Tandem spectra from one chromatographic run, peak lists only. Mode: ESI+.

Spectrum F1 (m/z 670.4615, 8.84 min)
# peak_mz	INTENSITY (%)
117.093	3
157.105	1
175.133	2
389.256	2
447.296	3
505.339	2
563.386	2
621.423	1
622.429	1
670.463	100

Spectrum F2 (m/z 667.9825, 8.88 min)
# peak_mz	INTENSITY (%)
115.077	49
117.093	78
157.104	42
175.135	100
233.179	41
313.196	42
331.212	46
389.253	88
447.293	74
505.340	63

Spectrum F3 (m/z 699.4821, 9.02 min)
# peak_mz	INTENSITY (%)
117.092	4
175.135	3
184.074	16
186.126	2
233.175	2
389.255	2
447.294	4
505.335	3
563.378	3
699.482	100

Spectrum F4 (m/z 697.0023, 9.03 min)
# peak_mz	INTENSITY (%)
117.091	96
175.134	75
233.177	53
331.210	36
389.250	78
447.297	100
505.341	67
563.376	52
621.418	52
679.462	39

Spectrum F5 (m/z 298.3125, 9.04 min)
# peak_mz	INTENSITY (%)
85.102	4
298.312	100

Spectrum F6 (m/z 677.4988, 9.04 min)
# peak_mz	INTENSITY (%)
87.045	5
108.087	6
115.077	4
117.092	8
157.124	4
175.135	6
337.106	54
338.111	11
365.138	100
366.141	18

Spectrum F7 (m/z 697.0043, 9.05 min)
# peak_mz	INTENSITY (%)
117.091	91
175.133	98
186.126	51
233.176	50
389.251	87
447.295	91
505.341	100
563.376	54
693.460	99
694.463	76

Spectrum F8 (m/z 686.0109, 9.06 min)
# peak_mz	INTENSITY (%)
115.076	37
117.092	100
175.134	73
233.174	35
389.254	71
447.295	68
505.336	64
563.377	47
621.422	37
679.461	38

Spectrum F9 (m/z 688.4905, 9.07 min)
# peak_mz	INTENSITY (%)
115.076	49
117.091	100
175.134	87
233.176	38
389.254	87
447.295	94
505.338	89
563.380	49
621.423	45
679.464	47

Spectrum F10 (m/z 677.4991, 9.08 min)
# peak_mz	INTENSITY (%)
87.045	3
108.087	3
115.077	5
117.092	7
157.124	4
175.134	3
337.106	48
338.111	8
365.138	100
366.141	19

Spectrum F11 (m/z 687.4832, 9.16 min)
# peak_mz	INTENSITY (%)
115.076	53
289.201	9
369.228	12
387.236	20
445.282	16
504.323	9
561.363	11
684.457	100
684.958	79
685.463	42

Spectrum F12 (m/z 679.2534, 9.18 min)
# peak_mz	INTENSITY (%)
337.106	45
338.112	10
365.138	100
366.140	18
367.144	3

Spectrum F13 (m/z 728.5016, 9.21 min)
# peak_mz	INTENSITY (%)
117.092	4
389.254	4
447.296	5
724.972	5
725.500	24
725.835	34
726.172	24
726.506	10
726.838	4
728.500	100

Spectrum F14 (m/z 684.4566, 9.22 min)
# peak_mz	INTENSITY (%)
87.046	4
295.005	4
337.106	7
339.113	4
365.137	9
366.142	8
661.957	4
680.943	8
681.443	6
684.457	100

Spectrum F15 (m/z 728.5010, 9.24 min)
# peak_mz	INTENSITY (%)
117.092	4
186.126	3
389.251	4
447.296	5
563.381	3
725.501	14
725.836	16
726.171	11
726.510	5
728.501	100

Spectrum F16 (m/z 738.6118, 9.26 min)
# peak_mz	INTENSITY (%)
73.067	56
145.123	100
146.127	6
184.074	11
217.185	5
337.107	5
365.136	7
735.496	4
736.492	8
736.995	6

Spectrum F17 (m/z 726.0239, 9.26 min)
# peak_mz	INTENSITY (%)
117.092	100
175.135	61
233.175	41
337.108	57
389.252	90
447.294	89
505.336	88
563.380	58
621.420	65
679.462	58

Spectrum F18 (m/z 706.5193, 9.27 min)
# peak_mz	INTENSITY (%)
87.045	17
108.087	30
115.076	19
117.091	41
157.123	23
175.134	28
184.074	71
233.177	16
365.137	100
366.141	16

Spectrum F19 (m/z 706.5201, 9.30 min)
# peak_mz	INTENSITY (%)
87.045	16
108.086	25
115.075	18
117.091	38
157.124	18
175.133	27
184.074	73
233.177	14
365.138	100
366.141	21

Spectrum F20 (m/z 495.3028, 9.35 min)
# peak_mz	INTENSITY (%)
184.073	8
261.106	4
337.113	5
495.303	100

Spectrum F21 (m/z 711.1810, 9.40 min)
# peak_mz	INTENSITY (%)
87.045	36
108.087	85
115.077	39
117.092	89
137.108	47
157.125	35
175.133	75
233.175	39
365.139	100
366.142	59

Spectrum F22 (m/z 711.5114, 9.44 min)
# peak_mz	INTENSITY (%)
108.087	74
115.076	68
117.092	96
137.108	47
157.123	45
175.133	100
233.175	52
365.138	84
366.141	81
709.421	56

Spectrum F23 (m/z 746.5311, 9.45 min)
# peak_mz	INTENSITY (%)
117.092	100
175.134	87
184.075	37
233.177	45
389.253	76
447.295	83
505.337	63
563.380	60
621.419	56
679.462	37

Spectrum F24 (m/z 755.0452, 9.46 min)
# peak_mz	INTENSITY (%)
117.092	94
175.133	74
186.125	64
233.177	49
389.253	85
447.295	100
505.337	78
563.380	68
621.420	55
679.459	53

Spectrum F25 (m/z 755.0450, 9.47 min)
# peak_mz	INTENSITY (%)
117.092	84
175.133	64
184.074	51
186.125	46
389.252	80
447.296	100
505.337	74
563.379	77
621.421	59
679.463	51

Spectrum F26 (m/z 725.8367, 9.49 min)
# peak_mz	INTENSITY (%)
117.091	5
175.134	5
409.266	8
438.290	7
447.295	8
467.311	8
496.334	7
505.336	6
679.463	6
725.836	100

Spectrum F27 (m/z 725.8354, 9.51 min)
# peak_mz	INTENSITY (%)
389.252	6
409.271	9
438.293	7
447.295	9
467.311	9
496.331	6
505.340	6
525.352	6
621.418	7
725.835	100

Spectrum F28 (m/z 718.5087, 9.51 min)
# peak_mz	INTENSITY (%)
117.091	71
175.134	74
380.247	65
389.252	77
409.267	67
438.292	85
447.294	92
467.309	100
496.332	67
505.335	68

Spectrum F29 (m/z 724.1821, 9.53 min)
# peak_mz	INTENSITY (%)
117.092	97
389.250	79
409.268	96
438.290	94
447.294	100
467.312	80
496.332	67
505.335	66
563.378	82
679.458	66

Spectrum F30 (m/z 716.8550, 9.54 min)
# peak_mz	INTENSITY (%)
117.091	78
389.253	58
409.268	64
438.289	100
447.293	75
467.311	61
496.331	73
505.338	58
525.351	66
679.460	57

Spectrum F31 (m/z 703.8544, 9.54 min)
# peak_mz	INTENSITY (%)
87.044	15
99.081	10
115.076	12
117.092	31
157.124	11
175.134	25
184.074	62
339.289	24
365.137	100
366.142	17

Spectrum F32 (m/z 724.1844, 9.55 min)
# peak_mz	INTENSITY (%)
117.092	100
175.133	56
389.252	53
409.270	62
438.290	72
447.292	70
467.311	69
496.330	62
621.418	52
679.462	63

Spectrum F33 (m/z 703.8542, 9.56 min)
# peak_mz	INTENSITY (%)
87.045	11
99.081	10
108.086	8
115.076	16
117.092	26
175.133	19
184.075	48
339.292	21
365.138	100
366.141	16

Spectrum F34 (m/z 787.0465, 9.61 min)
# peak_mz	INTENSITY (%)
117.092	4
175.134	4
184.074	26
389.252	4
447.292	5
505.335	5
563.381	5
621.421	4
679.464	3
787.046	100

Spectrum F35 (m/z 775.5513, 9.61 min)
# peak_mz	INTENSITY (%)
117.092	99
175.134	96
184.075	100
389.252	58
447.294	74
505.337	59
563.377	64
621.422	60
679.465	50
737.500	41

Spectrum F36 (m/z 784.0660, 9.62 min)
# peak_mz	INTENSITY (%)
117.091	29
175.134	37
184.074	100
186.125	27
233.175	22
389.253	31
447.294	36
505.337	35
563.376	28
621.424	37

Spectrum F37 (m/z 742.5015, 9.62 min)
# peak_mz	INTENSITY (%)
157.123	3
184.075	16
260.239	4
447.294	4
505.326	3
679.466	4
725.836	4
737.497	4
740.565	6
742.499	100

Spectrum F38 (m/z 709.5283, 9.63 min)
# peak_mz	INTENSITY (%)
87.045	9
108.087	24
115.075	10
117.091	24
157.123	15
166.129	12
175.134	19
233.175	13
365.137	100
366.142	21

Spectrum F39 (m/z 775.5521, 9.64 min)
# peak_mz	INTENSITY (%)
117.091	100
175.133	96
233.176	60
389.251	84
447.294	99
505.335	79
563.378	71
621.419	49
679.461	60
737.507	47

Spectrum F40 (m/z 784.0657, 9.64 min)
# peak_mz	INTENSITY (%)
117.092	68
175.134	61
184.074	100
186.124	42
389.252	57
447.295	80
505.333	60
563.377	72
621.420	54
679.461	41

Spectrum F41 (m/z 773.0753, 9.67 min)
# peak_mz	INTENSITY (%)
115.076	49
117.092	100
175.134	73
233.176	46
389.252	68
447.295	83
505.336	72
563.378	58
621.422	60
679.462	52

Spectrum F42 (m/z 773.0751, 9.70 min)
# peak_mz	INTENSITY (%)
115.076	70
117.092	100
175.134	79
389.251	70
447.295	97
505.336	79
563.377	66
621.419	69
679.462	57
771.521	65

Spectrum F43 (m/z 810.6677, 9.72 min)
# peak_mz	INTENSITY (%)
73.066	38
74.069	3
145.123	100
146.126	8
184.073	11
217.182	5
289.239	3
337.105	6
497.324	7
808.540	3

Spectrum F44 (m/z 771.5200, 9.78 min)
# peak_mz	INTENSITY (%)
87.045	5
115.076	4
175.134	3
184.074	6
447.294	4
505.340	3
621.420	4
737.503	4
769.190	6
771.519	100

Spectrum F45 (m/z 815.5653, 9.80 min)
# peak_mz	INTENSITY (%)
117.091	5
175.134	4
184.075	4
389.254	5
447.295	5
505.338	6
563.378	4
621.418	5
679.467	4
815.565	100

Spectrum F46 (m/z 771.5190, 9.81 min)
# peak_mz	INTENSITY (%)
87.045	5
117.090	5
184.075	16
337.104	5
475.295	5
603.458	4
621.424	4
679.469	4
769.523	4
771.520	100

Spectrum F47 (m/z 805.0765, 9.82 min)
# peak_mz	INTENSITY (%)
117.091	93
157.122	41
175.135	100
233.176	45
389.252	71
447.293	93
505.337	81
563.377	67
621.421	69
679.464	59

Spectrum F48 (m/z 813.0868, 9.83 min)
# peak_mz	INTENSITY (%)
117.091	81
157.106	56
175.134	76
233.176	59
389.252	62
447.294	100
505.338	86
563.380	86
621.422	76
679.464	77

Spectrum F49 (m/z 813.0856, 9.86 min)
# peak_mz	INTENSITY (%)
117.092	76
175.133	75
186.126	66
233.176	52
389.252	78
447.294	90
505.338	100
563.378	85
621.421	77
679.463	80

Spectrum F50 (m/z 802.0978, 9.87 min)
# peak_mz	INTENSITY (%)
115.076	54
117.092	100
175.133	96
233.176	50
389.251	84
447.294	98
505.336	80
563.378	71
621.419	75
679.462	63

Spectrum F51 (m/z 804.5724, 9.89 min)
# peak_mz	INTENSITY (%)
115.076	48
117.092	100
175.134	84
389.252	75
447.294	92
505.334	66
563.379	71
621.418	60
679.461	55
737.502	48

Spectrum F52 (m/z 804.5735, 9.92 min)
# peak_mz	INTENSITY (%)
117.092	100
175.134	87
389.252	66
447.294	85
505.336	76
563.380	61
621.422	63
679.462	50
801.044	78
801.544	56

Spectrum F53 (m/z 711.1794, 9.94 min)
# peak_mz	INTENSITY (%)
87.045	18
108.086	27
115.076	27
117.092	44
137.107	28
157.123	26
175.134	35
233.175	23
365.137	100
366.141	65

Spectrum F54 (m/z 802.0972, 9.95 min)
# peak_mz	INTENSITY (%)
115.075	15
117.092	19
175.134	17
389.251	15
447.294	15
505.333	13
563.380	12
621.424	10
679.462	10
800.542	100

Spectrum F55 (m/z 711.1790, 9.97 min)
# peak_mz	INTENSITY (%)
87.046	21
108.087	42
117.091	42
137.107	22
157.123	33
175.133	34
233.174	25
365.137	100
366.139	80
367.144	21

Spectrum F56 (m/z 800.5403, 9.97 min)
# peak_mz	INTENSITY (%)
87.045	7
115.075	8
117.091	8
157.122	7
175.133	8
505.335	8
563.376	7
621.417	6
795.547	7
800.540	100

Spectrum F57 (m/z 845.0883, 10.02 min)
# peak_mz	INTENSITY (%)
117.093	6
389.253	4
447.292	6
505.336	5
563.378	7
621.422	5
679.461	5
737.503	5
843.581	10
845.086	100

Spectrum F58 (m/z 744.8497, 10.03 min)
# peak_mz	INTENSITY (%)
262.254	49
389.253	9
409.270	10
438.291	12
447.293	10
467.313	9
496.331	10
544.511	14
737.504	9
744.846	100

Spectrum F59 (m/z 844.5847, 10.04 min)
# peak_mz	INTENSITY (%)
117.092	5
186.126	4
389.252	4
447.295	5
505.337	7
563.378	5
621.419	5
679.461	5
737.501	4
844.586	100

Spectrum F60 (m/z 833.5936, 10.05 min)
# peak_mz	INTENSITY (%)
115.076	45
117.092	100
157.122	45
175.133	84
389.252	61
447.293	73
505.336	67
563.378	58
621.421	51
679.461	58

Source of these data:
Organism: Homo sapiens
Acquired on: maXis
Preparation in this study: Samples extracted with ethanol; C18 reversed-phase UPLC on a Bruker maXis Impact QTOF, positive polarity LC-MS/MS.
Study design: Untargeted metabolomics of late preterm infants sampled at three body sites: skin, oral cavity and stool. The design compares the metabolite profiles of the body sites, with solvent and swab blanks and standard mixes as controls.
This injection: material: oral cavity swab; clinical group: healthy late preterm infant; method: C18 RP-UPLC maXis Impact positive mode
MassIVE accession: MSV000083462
